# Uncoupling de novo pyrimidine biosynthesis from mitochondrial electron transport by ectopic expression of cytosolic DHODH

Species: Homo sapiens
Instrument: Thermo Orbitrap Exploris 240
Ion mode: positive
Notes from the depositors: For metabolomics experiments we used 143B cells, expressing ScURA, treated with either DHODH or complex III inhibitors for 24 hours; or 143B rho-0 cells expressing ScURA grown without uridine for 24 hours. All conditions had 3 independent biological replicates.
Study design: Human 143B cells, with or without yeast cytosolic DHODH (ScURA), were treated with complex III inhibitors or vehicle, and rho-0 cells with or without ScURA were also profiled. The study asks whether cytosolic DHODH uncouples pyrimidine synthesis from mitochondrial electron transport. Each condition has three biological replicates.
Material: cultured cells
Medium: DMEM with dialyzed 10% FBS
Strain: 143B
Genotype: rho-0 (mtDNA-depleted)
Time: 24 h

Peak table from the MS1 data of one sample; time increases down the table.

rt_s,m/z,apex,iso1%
896,712.718,6.1e4,-
896,610.699,5.5e4,-
896,252.883,2.4e5,-
896,214.927,1.9e5,-
896,277.095,1.4e5,-
896,243.981,1.2e5,-
896,526.716,1.1e5,-
896,290.839,8.3e4,-
896,734.700,7.9e4,-
896,504.734,7.0e4,-
896,588.717,5.5e4,-
897,312.821,1.3e5,-
897,276.863,5.9e4,-
897,198.923,5.5e4,-
899,374.795,5.4e4,-
902,358.822,7.7e4,-
904,198.953,1.0e6,-
904,424.793,5.4e4,-
908,584.759,1.0e5,-
908,502.839,9.8e4,-
909,462.821,2.3e5,-
909,203.223,1.2e5,-
909,546.803,7.0e4,-
911,396.849,3.7e5,-
911,502.813,1.2e5,-
911,158.165,8.5e4,-
911,586.821,8.2e4,-
911,564.839,7.0e4,-
911,608.803,6.6e4,-
912,440.838,1.3e5,-
912,648.822,6.5e4,-
912,630.785,6.5e4,-
912,252.144,6.2e4,-
912,576.785,5.9e4,-
912,608.778,5.8e4,-
913,524.821,9.1e4,-
913,568.785,1.2e5,-
913,670.804,7.0e4,-
914,486.839,1.8e5,-
914,526.884,8.3e4,-
